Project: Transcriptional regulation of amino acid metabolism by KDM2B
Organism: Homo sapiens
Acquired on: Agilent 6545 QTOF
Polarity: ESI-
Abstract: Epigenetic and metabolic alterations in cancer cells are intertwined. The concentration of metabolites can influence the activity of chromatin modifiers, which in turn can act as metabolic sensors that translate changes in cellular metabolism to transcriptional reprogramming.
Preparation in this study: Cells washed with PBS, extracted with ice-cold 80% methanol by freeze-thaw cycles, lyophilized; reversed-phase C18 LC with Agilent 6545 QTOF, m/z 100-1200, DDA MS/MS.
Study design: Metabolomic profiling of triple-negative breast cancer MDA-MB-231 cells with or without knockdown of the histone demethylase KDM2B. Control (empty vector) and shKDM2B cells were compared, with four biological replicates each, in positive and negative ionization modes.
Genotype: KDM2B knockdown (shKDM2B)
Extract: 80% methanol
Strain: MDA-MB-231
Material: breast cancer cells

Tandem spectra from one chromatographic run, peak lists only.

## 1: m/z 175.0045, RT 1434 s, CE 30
72.9918:14
75.0076:8
100.0078:20
101.0036:35
117.0353:4
118.9649:10
130.9423:8
132.0338:2
145.0286:15
146.0258:31
146.9593:100

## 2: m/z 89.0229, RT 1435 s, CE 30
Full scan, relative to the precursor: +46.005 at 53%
53.0253:5
59.0125:7
60.9920:13
89.0232:100

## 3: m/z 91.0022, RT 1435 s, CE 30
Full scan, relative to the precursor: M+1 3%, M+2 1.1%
57.4787:46
60.3101:40
63.3258:44
71.3958:100
83.2112:43

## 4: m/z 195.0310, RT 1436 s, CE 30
61.0087:2
89.0035:4
116.9981:2
130.9911:5
160.8403:100

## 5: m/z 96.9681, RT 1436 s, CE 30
78.9574:100
79.9557:13

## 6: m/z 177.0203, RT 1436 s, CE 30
78.9574:14
92.9938:3
100.0077:15
101.0036:100
113.0008:3
131.0151:7
132.0338:3
133.0294:14
134.0261:3
141.8673:7
146.0259:35
158.9247:4
174.0090:3
175.0041:19
177.0195:9

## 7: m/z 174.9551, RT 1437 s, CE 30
72.9918:20
75.0074:6
100.0078:22
101.0036:41
117.0353:3
118.9643:8
130.0181:3
131.0149:8
145.0284:17
146.0259:29
146.9593:100

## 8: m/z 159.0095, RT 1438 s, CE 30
71.9761:1
72.9916:1
97.0644:1
100.0076:6
101.0036:18
102.9878:1
115.0190:1
130.9821:4
159.0102:100

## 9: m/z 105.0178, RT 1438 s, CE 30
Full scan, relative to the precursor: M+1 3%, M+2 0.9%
59.0125:17
72.9917:56
75.0076:14
92.8952:2
105.0179:100

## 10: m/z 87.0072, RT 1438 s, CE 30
50.0925:21
55.7220:21
70.0438:22
76.1554:22
87.0075:100

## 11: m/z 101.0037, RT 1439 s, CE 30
62.5844:6
66.8739:6
68.8418:7
72.2025:10
88.0091:7
95.3867:6
101.0035:100

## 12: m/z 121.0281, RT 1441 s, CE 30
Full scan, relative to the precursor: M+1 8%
55.1637:4
56.4523:4
63.3450:4
66.8485:4
71.7047:6
75.4642:4
77.3577:4
101.4751:4
121.0281:100

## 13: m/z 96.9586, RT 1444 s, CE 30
78.9574:41
79.9556:4
96.9584:100

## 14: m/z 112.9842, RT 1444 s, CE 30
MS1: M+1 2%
68.9942:100
71.8824:2
112.9836:6

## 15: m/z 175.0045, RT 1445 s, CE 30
72.9917:18
75.0073:8
100.0069:21
101.0036:41
117.0353:4
118.9646:9
130.0181:3
130.9428:7
132.0338:3
145.0285:17
146.0259:36
146.9593:100
147.9630:2

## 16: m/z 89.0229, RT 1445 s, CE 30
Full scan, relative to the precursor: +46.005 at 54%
59.0125:9
60.9915:16
72.9916:14
89.0233:100

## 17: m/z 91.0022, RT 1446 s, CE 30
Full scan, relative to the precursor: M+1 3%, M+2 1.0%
62.4966:96
82.0126:100

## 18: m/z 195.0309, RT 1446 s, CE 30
89.0034:3
130.9910:6
158.8449:2
160.8403:100
193.0153:2

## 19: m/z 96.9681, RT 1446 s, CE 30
72.9644:2
78.9574:100
79.9557:10

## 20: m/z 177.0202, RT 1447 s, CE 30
78.9574:15
100.0078:14
101.0036:100
113.0008:4
131.0140:7
133.0293:18
134.0261:3
141.8672:6
146.0258:36
158.9247:4
174.0090:2
175.0037:18
177.0197:8

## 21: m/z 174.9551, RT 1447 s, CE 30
72.9918:18
75.0074:9
100.0079:19
101.0037:40
117.0353:5
118.9646:9
131.0139:7
145.0286:17
146.0259:24
146.9594:100

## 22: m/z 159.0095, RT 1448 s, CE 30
71.9755:1
86.9921:1
97.0644:1
100.0067:5
101.0036:19
102.9878:2
114.9874:2
116.0022:1
130.9823:6
159.0102:100

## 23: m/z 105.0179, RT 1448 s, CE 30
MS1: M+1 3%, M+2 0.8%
59.0124:14
72.9917:51
75.0075:14
105.0179:100

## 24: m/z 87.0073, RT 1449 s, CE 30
52.7400:30
55.3128:31
62.3423:30
63.8220:34
82.4085:34
87.0075:100

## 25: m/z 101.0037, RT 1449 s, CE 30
56.4230:8
71.3363:17
83.5992:7
97.7180:9
101.0036:100

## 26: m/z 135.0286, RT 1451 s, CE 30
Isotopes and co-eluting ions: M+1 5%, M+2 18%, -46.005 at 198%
75.0074:100
135.0280:73

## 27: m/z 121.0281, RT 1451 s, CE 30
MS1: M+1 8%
56.1007:4
61.6708:5
71.7052:6
73.7763:5
81.4059:4
82.4171:6
98.7216:6
121.0280:100

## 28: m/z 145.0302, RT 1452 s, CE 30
65.5756:5
71.2769:11
79.6163:6
87.0244:21
97.7189:6
101.0036:19
145.0301:100

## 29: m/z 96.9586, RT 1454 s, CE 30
78.9574:42
79.9557:3
96.9584:100

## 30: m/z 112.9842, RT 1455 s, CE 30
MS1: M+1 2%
68.9942:100
112.9847:7

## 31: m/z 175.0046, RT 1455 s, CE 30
72.9917:14
75.0074:6
100.0079:21
101.0037:39
117.0353:4
118.9649:8
130.9427:7
132.0338:3
145.0286:13
146.0259:38
146.9594:100
147.9630:2

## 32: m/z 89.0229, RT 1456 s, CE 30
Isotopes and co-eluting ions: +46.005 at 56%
59.0125:9
60.9920:16
89.0231:100

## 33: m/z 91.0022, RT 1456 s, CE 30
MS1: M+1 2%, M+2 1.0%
52.9342:45
71.3981:100
72.9916:66
75.1815:57
75.3531:50
75.5420:46
85.2666:48

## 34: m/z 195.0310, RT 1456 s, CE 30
89.0034:4
130.9909:5
160.8403:100

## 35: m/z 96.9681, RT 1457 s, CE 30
78.9574:100
79.9558:10

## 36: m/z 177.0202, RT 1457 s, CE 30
57.9968:3
78.9573:13
92.9947:3
100.0077:13
101.0035:100
102.0075:3
113.0008:3
131.0148:8
133.0307:18
141.8673:6
146.0256:35
158.9247:4
174.0069:2
175.0037:19
177.0191:10

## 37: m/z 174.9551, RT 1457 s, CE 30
72.9916:17
75.0075:7
100.0078:18
101.0037:34
117.0353:3
118.9648:9
130.9422:7
145.0287:15
146.0259:25
146.9593:100

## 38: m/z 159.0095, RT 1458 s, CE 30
71.9744:1
97.0644:2
100.0079:5
101.0036:20
102.9878:1
115.0190:2
116.0022:1
130.9824:5
159.0102:100

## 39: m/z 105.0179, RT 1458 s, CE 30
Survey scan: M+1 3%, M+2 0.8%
59.0126:14
72.0857:4
72.9916:62
75.0074:13
105.0179:100

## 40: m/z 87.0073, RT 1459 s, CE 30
87.0075:100

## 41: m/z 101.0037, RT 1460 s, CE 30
51.5936:7
55.7351:8
58.5189:7
72.2008:9
76.9585:7
90.5851:7
101.0036:100

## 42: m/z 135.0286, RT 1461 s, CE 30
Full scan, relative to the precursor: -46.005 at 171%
60.7532:44
67.2704:42
71.4382:100
74.6036:43
75.0074:80
87.1524:45
97.7180:54

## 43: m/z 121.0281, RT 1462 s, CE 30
57.1372:5
63.3407:4
71.7012:6
87.8284:5
93.5183:6
121.0280:100

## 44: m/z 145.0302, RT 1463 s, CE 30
50.9663:7
58.9540:7
62.9191:7
83.9184:6
87.0244:27
101.0036:20
145.0299:100

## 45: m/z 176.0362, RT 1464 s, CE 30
72.9916:5
75.0074:3
78.9575:11
100.0077:27
101.0036:100
113.0008:2
117.0353:3
131.0140:7
132.0338:4
133.0310:12
145.0284:6
146.0258:70
146.9605:10
147.9630:2
158.9247:4
174.0090:4
176.0338:10

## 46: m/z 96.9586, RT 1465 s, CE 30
78.9574:44
79.9558:4
96.9584:100

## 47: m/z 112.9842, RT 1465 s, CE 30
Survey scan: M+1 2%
68.9944:100
71.8829:2
112.9848:6

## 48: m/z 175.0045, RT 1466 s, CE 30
72.9918:16
75.0074:12
100.0078:26
101.0037:40
117.0353:4
118.9647:6
130.9429:8
132.0338:3
145.0283:16
146.0259:40
146.9593:100

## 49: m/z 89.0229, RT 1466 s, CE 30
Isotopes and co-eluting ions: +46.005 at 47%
54.0255:5
57.9374:7
60.9915:9
67.8805:5
89.0232:100

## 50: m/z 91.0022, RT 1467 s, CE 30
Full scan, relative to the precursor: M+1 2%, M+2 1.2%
71.2832:44
71.3969:100
83.2667:41

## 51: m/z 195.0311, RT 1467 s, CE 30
75.0074:3
89.0034:4
92.9275:2
116.9981:2
130.9908:5
160.8403:100

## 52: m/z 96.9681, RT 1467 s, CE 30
78.9574:100
79.9556:9

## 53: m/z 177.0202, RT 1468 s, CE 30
78.9574:12
92.9947:2
100.0078:12
101.0036:100
113.0008:2
131.0139:7
132.0338:2
133.0294:15
134.0246:2
141.8676:7
146.0258:31
158.9247:4
175.0039:17

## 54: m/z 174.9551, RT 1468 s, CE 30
72.9917:19
75.0075:10
87.0244:2
100.0078:23
101.0036:44
117.0353:6
118.9650:8
130.9428:11
132.0338:3
145.0288:18
146.0260:33
146.9593:100
147.9630:2

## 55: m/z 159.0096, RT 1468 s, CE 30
71.9755:1
100.0077:5
101.0036:20
102.9878:1
115.0190:2
123.8302:1
130.9824:6
135.9900:1
159.0102:100

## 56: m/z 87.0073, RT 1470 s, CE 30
87.0075:100

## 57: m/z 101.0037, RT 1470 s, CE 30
71.3363:22
80.4975:7
84.3186:8
97.7189:9
101.0037:100

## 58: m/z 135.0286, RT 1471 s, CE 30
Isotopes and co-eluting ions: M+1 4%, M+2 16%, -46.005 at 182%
52.2412:56
52.3941:52
56.2785:49
71.4376:78
72.4446:52
75.0074:92
135.0295:100

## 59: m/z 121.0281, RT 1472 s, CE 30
58.0630:5
71.7029:7
82.4625:4
83.5441:4
87.5667:4
91.4201:4
92.4518:4
97.4146:5
101.0228:4
117.4001:4
121.0280:100

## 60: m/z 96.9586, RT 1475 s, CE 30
78.9574:43
79.9554:3
96.9584:100

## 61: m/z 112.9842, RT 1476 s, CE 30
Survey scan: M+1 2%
68.9943:100
112.9848:5

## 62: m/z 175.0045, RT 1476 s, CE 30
72.9917:19
75.0076:9
100.0077:24
101.0036:43
117.0353:6
118.9650:8
130.9427:8
132.0338:3
145.0286:19
146.0259:47
146.9594:100
147.9630:3

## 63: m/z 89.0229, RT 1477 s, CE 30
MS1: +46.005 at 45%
59.0125:14
60.9915:15
72.9916:11
89.0232:100

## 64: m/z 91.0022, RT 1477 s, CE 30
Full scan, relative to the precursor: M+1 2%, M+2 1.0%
64.4377:37
71.3964:100
72.9916:47
84.7699:43

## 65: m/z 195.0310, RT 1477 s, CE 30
61.0087:2
89.0041:5
92.9275:3
130.9911:5
160.8403:100

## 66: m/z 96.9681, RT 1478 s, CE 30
78.9574:100
79.9558:10

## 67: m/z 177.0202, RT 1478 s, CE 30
57.9968:2
78.9575:12
92.9947:2
100.0078:12
101.0036:100
113.0008:3
131.0151:5
133.0294:16
141.8672:8
146.0259:33
158.9247:5
175.0039:18
177.0193:9

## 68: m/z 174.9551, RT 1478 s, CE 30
72.9917:17
75.0075:9
100.0069:20
101.0037:45
117.0353:4
118.9647:9
130.0181:2
130.9425:8
145.0285:19
146.0259:29
146.9593:100

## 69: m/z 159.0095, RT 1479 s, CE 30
77.0655:1
100.0079:4
101.0036:15
102.9868:2
115.0202:1
116.0022:1
130.9826:5
131.9834:1
139.1533:1
159.0102:100

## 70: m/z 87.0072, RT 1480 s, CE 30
68.2566:28
72.6921:35
87.0075:100

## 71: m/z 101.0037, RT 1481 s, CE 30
72.2019:12
72.8245:8
93.3085:8
101.0035:100

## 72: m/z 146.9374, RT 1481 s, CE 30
73.1373:59
73.9744:72
76.4982:66
90.3094:91
102.9472:100

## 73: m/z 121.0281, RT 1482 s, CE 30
50.3728:4
63.7471:4
71.4382:8
88.3925:4
97.7208:4
121.0282:100

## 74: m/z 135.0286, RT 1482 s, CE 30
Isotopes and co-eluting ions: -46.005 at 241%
56.0697:71
72.9609:65
87.0075:79
88.8618:64
107.0350:79
135.0280:100
